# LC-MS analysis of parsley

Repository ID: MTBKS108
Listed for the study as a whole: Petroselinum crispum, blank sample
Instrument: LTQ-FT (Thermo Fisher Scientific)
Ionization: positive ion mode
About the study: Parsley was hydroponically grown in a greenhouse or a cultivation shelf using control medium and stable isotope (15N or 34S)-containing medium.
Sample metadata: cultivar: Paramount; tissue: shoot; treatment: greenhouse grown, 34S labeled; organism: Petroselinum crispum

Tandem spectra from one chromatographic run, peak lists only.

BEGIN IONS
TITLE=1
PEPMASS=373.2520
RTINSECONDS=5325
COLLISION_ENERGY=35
357.202 160
355.404 999
354.419 558
329.184 209
317.303 213
299.354 190
293.291 182
277.211 164
273.131 141
265.273 271
263.111 305
253.119 171
249.202 188
207.117 156
201.257 145
185.199 140
156.916 216
120.921 154
END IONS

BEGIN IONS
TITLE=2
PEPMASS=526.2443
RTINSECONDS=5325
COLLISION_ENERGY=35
509.420 999
508.384 875
494.774 457
490.266 505
481.063 483
459.340 428
448.382 395
441.462 225
437.663 484
415.037 304
394.220 276
363.252 384
329.691 225
327.196 337
319.238 350
293.218 203
220.135 304
195.128 225
END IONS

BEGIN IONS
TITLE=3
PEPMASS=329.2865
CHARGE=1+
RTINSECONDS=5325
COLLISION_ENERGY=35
312.184 33
311.147 999
301.242 39
297.356 65
288.050 23
287.042 19
283.145 59
269.120 26
255.054 52
252.978 186
250.824 129
241.195 31
215.223 33
197.036 24
187.213 20
181.142 47
157.015 19
134.868 19
END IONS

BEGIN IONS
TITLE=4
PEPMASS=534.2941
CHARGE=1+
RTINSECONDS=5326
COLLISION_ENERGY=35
517.014 141
516.324 300
498.741 286
460.430 91
426.997 999
426.265 254
424.877 184
408.913 102
385.164 124
368.701 142
308.941 124
296.894 204
280.986 687
237.065 699
221.270 165
209.056 397
207.082 195
165.134 255
END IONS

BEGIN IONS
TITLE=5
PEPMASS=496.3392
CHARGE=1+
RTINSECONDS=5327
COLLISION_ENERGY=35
479.405 16
478.394 999
183.982 303
END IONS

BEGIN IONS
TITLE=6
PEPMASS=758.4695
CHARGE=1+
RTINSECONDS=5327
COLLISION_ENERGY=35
687.235 108
685.116 136
605.690 192
556.136 148
547.330 180
546.475 217
530.488 108
529.509 838
511.779 120
479.415 200
461.294 999
443.274 141
401.683 110
369.394 203
351.299 147
307.338 218
305.031 161
229.261 143
END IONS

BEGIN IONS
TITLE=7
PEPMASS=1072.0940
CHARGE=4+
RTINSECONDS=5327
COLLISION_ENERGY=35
1890.025 191
1537.395 157
1464.794 157
1259.433 746
1249.031 139
1235.485 483
1234.652 287
1230.715 143
1225.402 204
1007.546 240
963.402 292
909.212 187
908.510 999
900.070 173
879.634 157
787.309 200
778.878 427
408.970 152
END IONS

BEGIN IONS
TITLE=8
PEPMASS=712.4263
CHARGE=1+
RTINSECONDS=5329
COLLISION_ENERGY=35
695.255 52
693.354 31
680.435 37
600.463 253
599.465 280
571.495 96
570.479 110
568.542 31
533.379 94
515.451 999
497.291 65
441.236 41
435.205 28
405.150 36
363.243 31
351.152 50
307.162 37
283.176 30
END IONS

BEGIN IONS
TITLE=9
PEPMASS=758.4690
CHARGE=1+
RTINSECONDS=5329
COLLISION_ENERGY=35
741.732 132
740.823 250
740.036 141
723.381 167
698.239 190
605.513 270
604.905 97
558.257 85
547.475 94
543.739 116
529.446 425
525.340 122
511.565 271
479.482 139
461.339 999
447.653 116
329.180 103
297.202 111
END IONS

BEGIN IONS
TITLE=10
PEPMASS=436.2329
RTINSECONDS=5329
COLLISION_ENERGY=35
426.744 354
419.358 707
417.215 626
400.900 999
389.991 426
363.804 373
351.386 536
345.085 902
341.746 688
339.988 454
334.224 863
328.374 645
283.229 574
276.219 480
203.062 610
190.990 481
171.104 408
152.933 676
END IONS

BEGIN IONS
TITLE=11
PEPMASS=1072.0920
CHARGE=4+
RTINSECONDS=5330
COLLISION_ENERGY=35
1463.530 187
1440.433 217
1292.464 414
1259.345 243
1235.058 999
1107.278 312
1037.098 96
970.198 116
942.484 112
920.005 101
908.487 337
852.224 133
751.066 153
743.638 114
615.596 89
555.193 138
508.403 155
409.397 92
END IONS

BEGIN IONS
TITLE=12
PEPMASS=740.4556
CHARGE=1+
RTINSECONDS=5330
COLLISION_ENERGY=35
723.412 998
707.252 999
695.374 666
691.394 358
665.261 436
660.177 454
609.393 443
590.715 715
573.149 505
536.958 382
531.093 735
529.480 553
503.304 529
491.417 605
447.180 677
435.474 371
423.314 394
403.023 321
END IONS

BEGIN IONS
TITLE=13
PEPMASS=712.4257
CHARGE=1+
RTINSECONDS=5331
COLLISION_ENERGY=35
694.717 174
693.576 114
677.408 71
659.498 87
613.980 56
600.568 465
599.540 356
571.451 73
570.497 145
533.358 129
515.419 999
497.481 224
351.365 50
307.334 86
305.292 73
283.050 72
267.036 64
248.304 43
END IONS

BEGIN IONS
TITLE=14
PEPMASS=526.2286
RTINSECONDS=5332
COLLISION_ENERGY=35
508.895 999
507.962 284
496.532 106
484.955 162
483.509 168
480.908 205
476.725 136
473.355 123
466.419 145
451.326 213
441.231 117
415.677 135
353.825 157
315.234 112
280.279 229
249.302 129
223.242 207
195.105 238
END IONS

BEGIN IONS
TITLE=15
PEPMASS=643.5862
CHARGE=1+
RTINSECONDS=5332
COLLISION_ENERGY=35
625.558 999
616.272 104
607.646 203
599.560 55
569.682 170
551.506 270
531.509 163
513.419 85
463.524 84
437.297 65
415.163 97
397.717 91
363.078 73
351.328 71
337.269 76
329.073 55
319.285 71
297.235 65
END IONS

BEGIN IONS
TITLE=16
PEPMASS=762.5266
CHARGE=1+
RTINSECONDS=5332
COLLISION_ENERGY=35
745.334 92
744.524 129
730.255 60
716.430 103
707.711 43
703.893 40
702.542 39
632.670 44
600.645 49
532.399 54
522.627 37
513.280 378
494.253 47
491.383 999
480.169 47
479.295 34
469.319 39
358.063 41
END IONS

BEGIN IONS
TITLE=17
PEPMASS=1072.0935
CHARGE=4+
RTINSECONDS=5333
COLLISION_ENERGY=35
1498.205 119
1322.206 115
1301.178 110
1293.806 236
1292.929 753
1260.027 393
1236.364 211
1235.206 999
1226.507 96
1047.205 111
910.880 96
909.835 567
908.966 348
901.386 201
845.431 270
779.414 162
778.531 90
409.323 110
END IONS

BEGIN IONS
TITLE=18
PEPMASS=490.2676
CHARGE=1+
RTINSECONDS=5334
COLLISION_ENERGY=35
473.023 376
472.165 621
447.312 326
429.283 267
416.482 87
414.801 66
412.893 74
382.939 999
368.923 57
342.398 85
340.895 81
295.079 62
280.913 56
272.015 83
252.910 81
251.298 116
236.995 116
165.035 156
END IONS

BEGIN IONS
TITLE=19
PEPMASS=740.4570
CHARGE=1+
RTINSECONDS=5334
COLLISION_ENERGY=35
724.361 523
723.255 999
710.963 382
705.367 646
695.331 330
683.386 565
643.944 622
635.824 881
633.708 339
621.497 396
583.267 369
582.550 466
529.139 496
493.396 650
445.820 637
433.411 526
370.143 325
353.289 775
END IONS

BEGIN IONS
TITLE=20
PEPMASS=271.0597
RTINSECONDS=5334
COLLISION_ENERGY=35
253.097 32
252.099 10
215.061 23
211.087 10
202.972 999
153.026 17
END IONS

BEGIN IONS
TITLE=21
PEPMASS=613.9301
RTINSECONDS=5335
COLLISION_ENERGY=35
596.351 165
595.381 999
577.663 355
552.526 124
550.792 167
522.466 239
466.960 161
439.325 150
423.451 206
421.234 169
391.454 181
379.242 124
362.953 194
358.900 150
355.441 150
324.984 124
321.308 301
301.978 120
END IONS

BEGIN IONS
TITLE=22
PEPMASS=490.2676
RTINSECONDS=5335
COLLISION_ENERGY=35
473.396 67
472.467 295
471.517 50
457.787 31
455.007 140
454.404 160
429.383 81
412.728 46
383.047 999
382.398 264
380.699 159
365.014 32
341.085 38
296.869 51
253.073 52
237.134 106
165.046 155
147.074 36
END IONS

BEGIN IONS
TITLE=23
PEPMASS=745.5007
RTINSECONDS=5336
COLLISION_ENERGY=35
727.421 41
699.202 23
625.566 11
583.386 28
534.483 75
533.295 882
519.321 14
454.251 54
453.251 999
447.232 14
379.429 11
349.334 11
339.221 11
337.368 15
315.155 10
243.138 14
END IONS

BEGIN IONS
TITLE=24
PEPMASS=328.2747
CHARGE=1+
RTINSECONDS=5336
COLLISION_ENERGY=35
311.235 50
310.157 999
300.264 37
292.339 85
283.847 24
282.249 47
269.115 97
252.194 24
250.190 40
234.066 29
232.905 40
230.181 30
228.075 32
216.078 40
214.149 61
144.048 25
142.977 25
130.121 27
END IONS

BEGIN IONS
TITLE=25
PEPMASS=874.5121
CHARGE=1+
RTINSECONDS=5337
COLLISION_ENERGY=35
856.129 607
842.431 999
841.432 220
837.914 357
828.410 356
815.148 367
762.298 345
750.738 320
734.340 356
718.529 262
712.453 439
694.396 470
680.429 367
659.570 219
648.789 398
515.092 355
489.315 220
379.350 213
END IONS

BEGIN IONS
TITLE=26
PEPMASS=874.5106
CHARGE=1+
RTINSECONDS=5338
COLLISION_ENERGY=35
856.124 189
842.310 999
828.723 255
819.640 151
737.694 236
712.319 336
691.070 244
672.193 304
659.401 240
618.375 208
584.897 130
528.470 129
515.779 203
498.277 176
423.329 149
411.107 155
371.214 155
301.012 121
END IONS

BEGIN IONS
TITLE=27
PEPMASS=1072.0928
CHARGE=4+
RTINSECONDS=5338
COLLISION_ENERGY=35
1465.113 108
1321.979 288
1293.673 352
1292.949 999
1237.928 142
1236.404 487
1235.564 765
1234.668 574
1225.633 158
1195.260 123
1169.932 105
909.750 884
908.636 340
845.810 131
844.852 194
783.753 156
650.494 150
409.341 509
END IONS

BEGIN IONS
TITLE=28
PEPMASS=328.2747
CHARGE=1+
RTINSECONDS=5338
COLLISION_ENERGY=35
311.015 55
310.203 999
300.319 31
282.181 47
269.069 78
252.113 39
250.277 58
249.106 42
234.155 61
233.272 23
230.241 32
229.200 23
228.119 49
216.101 36
215.260 40
214.099 30
200.023 21
129.987 31
END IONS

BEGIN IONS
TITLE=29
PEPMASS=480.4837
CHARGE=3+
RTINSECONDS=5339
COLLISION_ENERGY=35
472.087 205
463.462 194
462.548 999
436.208 259
434.796 336
423.259 322
420.357 259
406.717 125
375.292 145
370.302 205
336.366 106
319.372 133
308.260 138
273.217 102
265.174 103
252.989 172
221.397 188
210.137 161
END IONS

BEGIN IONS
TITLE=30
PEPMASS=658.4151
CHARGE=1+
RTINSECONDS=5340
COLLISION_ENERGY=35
641.191 66
640.493 679
623.300 91
605.434 456
587.522 55
560.418 61
517.380 560
479.292 160
477.263 53
461.364 999
443.462 167
407.425 37
378.365 57
373.034 55
310.978 44
306.956 116
289.107 51
229.226 190
END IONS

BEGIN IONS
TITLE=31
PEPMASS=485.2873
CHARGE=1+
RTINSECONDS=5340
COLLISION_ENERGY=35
468.217 188
467.466 999
455.264 224
449.684 419
443.130 649
427.504 205
425.372 290
413.114 436
395.323 157
379.402 457
369.189 165
362.167 158
345.242 207
325.049 389
281.181 263
255.107 377
248.991 282
195.073 271
END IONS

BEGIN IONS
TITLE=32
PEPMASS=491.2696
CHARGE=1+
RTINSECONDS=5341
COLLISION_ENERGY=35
473.434 470
455.457 278
450.191 52
447.259 51
433.409 57
413.941 68
403.195 90
384.001 999
382.885 275
381.856 66
381.213 200
370.074 57
357.292 57
323.009 55
297.201 173
238.238 155
190.999 75
165.017 166
END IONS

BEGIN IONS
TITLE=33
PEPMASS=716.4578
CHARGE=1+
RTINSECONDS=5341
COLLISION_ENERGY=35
699.367 178
697.895 255
681.971 86
680.905 220
670.654 75
657.549 54
624.415 150
623.501 206
620.929 92
616.602 59
519.283 199
518.166 83
503.159 124
491.372 999
487.359 70
467.324 321
385.129 186
381.447 86
END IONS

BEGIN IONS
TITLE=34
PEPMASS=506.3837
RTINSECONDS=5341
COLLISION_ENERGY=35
489.301 537
488.264 999
471.554 221
470.865 213
463.253 139
445.259 65
432.817 59
432.096 122
429.358 58
367.387 50
365.420 783
361.107 65
279.237 44
263.187 67
247.816 44
234.040 48
228.833 55
193.221 54
END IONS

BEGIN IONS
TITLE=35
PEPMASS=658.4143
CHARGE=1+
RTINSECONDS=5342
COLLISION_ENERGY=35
640.393 346
623.247 111
605.405 383
587.025 31
560.570 50
517.364 310
479.477 135
478.860 20
461.314 999
443.220 104
387.091 27
377.350 35
351.328 22
328.296 20
326.380 20
307.253 49
265.103 19
229.072 53
END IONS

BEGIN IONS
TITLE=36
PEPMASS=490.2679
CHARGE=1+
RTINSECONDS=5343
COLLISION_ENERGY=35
474.020 260
473.268 514
456.073 143
455.384 260
448.274 40
445.813 43
430.750 43
417.182 57
383.973 999
382.981 280
382.120 177
380.710 70
369.744 44
340.941 50
282.026 59
252.185 39
238.205 96
237.122 84
END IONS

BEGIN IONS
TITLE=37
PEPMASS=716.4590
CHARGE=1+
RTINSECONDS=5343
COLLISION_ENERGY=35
697.933 150
681.241 221
663.488 231
650.747 73
626.176 53
624.422 217
623.373 135
605.938 70
603.626 70
586.476 103
536.911 54
519.421 369
508.231 55
494.370 68
491.417 999
467.229 256
444.165 63
412.465 58
END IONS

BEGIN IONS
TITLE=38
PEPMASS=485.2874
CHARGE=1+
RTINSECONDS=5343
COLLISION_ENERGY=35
475.885 124
467.948 288
467.107 999
449.470 548
440.190 130
439.153 560
431.062 223
427.229 212
425.324 351
399.073 144
383.214 253
363.066 144
358.300 117
354.948 117
333.384 285
327.335 259
319.239 396
305.337 182
END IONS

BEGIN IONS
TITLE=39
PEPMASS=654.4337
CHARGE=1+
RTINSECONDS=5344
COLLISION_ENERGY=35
636.605 94
635.974 350
611.392 36
610.343 14
593.134 14
591.002 16
520.585 14
513.223 215
495.446 999
477.346 22
443.374 21
319.165 14
313.358 213
274.009 21
271.115 51
257.223 64
239.144 115
215.185 14
END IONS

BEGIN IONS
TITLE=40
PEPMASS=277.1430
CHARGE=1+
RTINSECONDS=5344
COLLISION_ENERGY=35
259.289 344
249.197 163
247.957 35
235.162 999
231.056 116
229.151 31
221.186 141
219.085 81
214.923 66
203.116 39
195.098 100
162.854 49
159.001 48
150.116 70
149.152 74
147.171 43
120.973 46
82.895 563
END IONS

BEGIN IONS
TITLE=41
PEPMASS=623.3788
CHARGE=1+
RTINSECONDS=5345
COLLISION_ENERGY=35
605.482 999
591.248 81
587.462 189
569.446 165
537.445 158
535.315 95
493.324 138
461.268 91
459.286 82
443.401 85
431.278 127
409.111 82
403.467 82
341.074 108
323.181 94
309.184 159
296.869 144
293.153 101
END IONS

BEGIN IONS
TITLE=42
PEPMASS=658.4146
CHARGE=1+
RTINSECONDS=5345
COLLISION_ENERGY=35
641.293 512
623.453 55
606.330 420
601.381 39
551.336 44
537.565 41
518.356 230
487.143 68
480.458 120
479.288 49
462.360 999
461.317 312
444.299 146
443.372 119
391.019 38
370.250 48
307.319 39
229.119 44
END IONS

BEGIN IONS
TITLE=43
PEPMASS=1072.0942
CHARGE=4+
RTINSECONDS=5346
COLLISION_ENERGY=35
1838.062 157
1445.136 126
1415.005 176
1364.639 281
1293.825 236
1292.870 999
1259.693 159
1237.203 157
1235.651 208
1234.752 900
1055.168 166
1048.906 142
909.378 704
908.603 214
844.253 253
842.819 260
650.541 172
409.294 329
END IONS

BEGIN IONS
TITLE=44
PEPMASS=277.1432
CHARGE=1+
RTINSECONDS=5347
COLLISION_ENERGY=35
259.192 247
258.075 30
249.255 101
241.242 25
235.127 999
233.018 38
231.057 51
204.882 19
203.174 38
195.138 59
167.129 76
161.018 34
149.073 22
137.061 38
125.012 20
122.974 80
120.999 19
82.971 529
END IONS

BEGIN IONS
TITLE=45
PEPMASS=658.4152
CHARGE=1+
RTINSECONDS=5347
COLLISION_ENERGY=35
641.468 298
640.860 101
624.232 46
606.382 499
588.289 37
527.386 32
518.420 132
480.312 143
479.376 137
462.409 999
461.204 271
444.477 54
382.727 36
355.197 50
353.087 32
335.370 40
308.293 126
307.183 71
END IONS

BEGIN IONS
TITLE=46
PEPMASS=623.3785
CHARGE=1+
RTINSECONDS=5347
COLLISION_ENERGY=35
605.438 999
604.651 132
598.453 106
596.193 107
587.514 364
569.486 229
565.597 153
563.382 177
557.518 78
479.529 165
453.535 80
431.392 89
425.522 86
413.309 107
391.128 180
371.301 274
309.144 167
299.292 103
END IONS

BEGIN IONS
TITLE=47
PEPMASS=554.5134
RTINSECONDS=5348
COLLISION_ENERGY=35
537.218 15
536.524 999
518.488 64
371.045 11
298.164 20
280.255 55
262.305 19
256.296 29
END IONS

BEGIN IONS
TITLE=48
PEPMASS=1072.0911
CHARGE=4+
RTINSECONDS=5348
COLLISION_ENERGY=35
1874.363 106
1497.750 101
1393.365 98
1292.954 226
1259.897 123
1254.944 84
1248.823 208
1236.362 196
1235.391 443
1234.630 547
1226.120 122
1147.221 85
909.726 502
908.656 999
895.248 106
861.977 179
842.925 197
409.218 113
END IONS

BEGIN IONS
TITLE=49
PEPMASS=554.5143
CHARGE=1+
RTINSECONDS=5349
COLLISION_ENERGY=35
536.514 999
518.481 95
316.273 23
262.249 14
END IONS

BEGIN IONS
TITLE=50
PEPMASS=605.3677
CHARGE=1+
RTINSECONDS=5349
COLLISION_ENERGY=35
587.362 999
569.396 361
545.227 78
495.367 96
464.210 96
461.459 77
433.176 276
415.242 194
399.284 99
359.266 119
355.197 155
341.250 228
323.302 205
317.109 72
299.298 91
251.284 75
229.157 160
184.997 66
END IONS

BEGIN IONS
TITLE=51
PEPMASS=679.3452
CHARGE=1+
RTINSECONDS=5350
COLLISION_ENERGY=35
660.817 682
635.140 278
621.298 213
618.528 206
558.398 200
549.447 193
531.069 301
517.598 411
516.414 507
507.360 999
506.583 266
487.488 389
443.403 201
429.232 265
323.185 194
295.050 255
245.136 298
214.958 267
END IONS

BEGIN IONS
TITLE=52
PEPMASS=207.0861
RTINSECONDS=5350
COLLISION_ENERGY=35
192.126 54
189.019 999
179.120 77
177.054 133
176.065 275
175.091 41
171.116 30
161.065 42
151.092 856
149.056 37
146.962 247
144.981 301
133.045 356
128.921 282
122.921 31
110.987 76
89.015 188
68.879 81
END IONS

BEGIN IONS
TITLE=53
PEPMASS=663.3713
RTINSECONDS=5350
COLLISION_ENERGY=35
645.317 20
607.357 16
501.500 16
492.290 33
491.287 999
413.284 220
END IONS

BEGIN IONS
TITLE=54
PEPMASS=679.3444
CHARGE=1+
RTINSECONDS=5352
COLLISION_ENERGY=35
661.510 839
660.512 300
656.189 271
605.788 221
593.349 210
567.246 190
563.572 215
549.413 184
507.232 999
489.317 276
465.114 173
449.254 204
429.359 273
375.123 259
354.798 203
343.196 264
255.191 332
218.956 300
END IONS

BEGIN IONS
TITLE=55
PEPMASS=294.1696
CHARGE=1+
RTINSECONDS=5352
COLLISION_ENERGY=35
291.149 77
277.188 229
276.151 999
267.333 203
266.212 290
252.094 220
250.186 194
249.010 478
248.032 85
237.927 58
234.239 260
211.814 66
204.982 60
187.862 69
179.106 71
173.991 93
165.024 91
162.058 82
END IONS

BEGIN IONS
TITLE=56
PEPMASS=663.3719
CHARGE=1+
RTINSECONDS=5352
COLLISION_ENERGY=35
645.276 25
519.128 11
492.374 16
491.315 999
414.331 12
413.254 232
243.181 11
END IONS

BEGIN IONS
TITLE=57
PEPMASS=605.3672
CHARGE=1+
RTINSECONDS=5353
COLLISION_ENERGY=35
587.405 999
586.792 152
569.352 387
551.262 162
531.243 152
477.416 98
433.243 542
415.304 186
359.257 317
355.108 146
341.252 460
323.287 285
313.154 96
305.214 107
263.205 120
241.137 94
229.196 314
213.051 122
END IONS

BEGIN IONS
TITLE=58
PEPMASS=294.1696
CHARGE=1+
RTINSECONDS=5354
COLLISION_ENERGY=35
278.953 195
276.172 999
266.200 115
263.026 65
253.110 77
252.278 278
250.114 175
240.281 100
237.826 52
234.092 207
231.133 76
224.201 46
220.083 46
217.150 50
199.938 51
177.127 71
174.886 51
119.157 48
END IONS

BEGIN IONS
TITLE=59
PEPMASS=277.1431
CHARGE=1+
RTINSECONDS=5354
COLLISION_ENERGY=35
260.713 358
259.850 931
242.292 174
236.104 412
235.138 393
234.166 141
232.065 183
219.898 265
218.057 138
201.192 145
188.142 121
167.896 141
162.936 109
147.983 323
124.095 173
95.096 121
84.011 703
82.891 999
END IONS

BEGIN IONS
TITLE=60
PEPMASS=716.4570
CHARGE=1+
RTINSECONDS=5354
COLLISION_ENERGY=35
700.066 32
699.174 132
673.295 22
664.252 51
646.623 23
555.500 38
538.383 27
520.606 38
503.482 26
492.375 91
491.269 999
489.316 33
487.068 22
467.344 220
466.704 37
451.457 22
409.200 32
388.480 23
END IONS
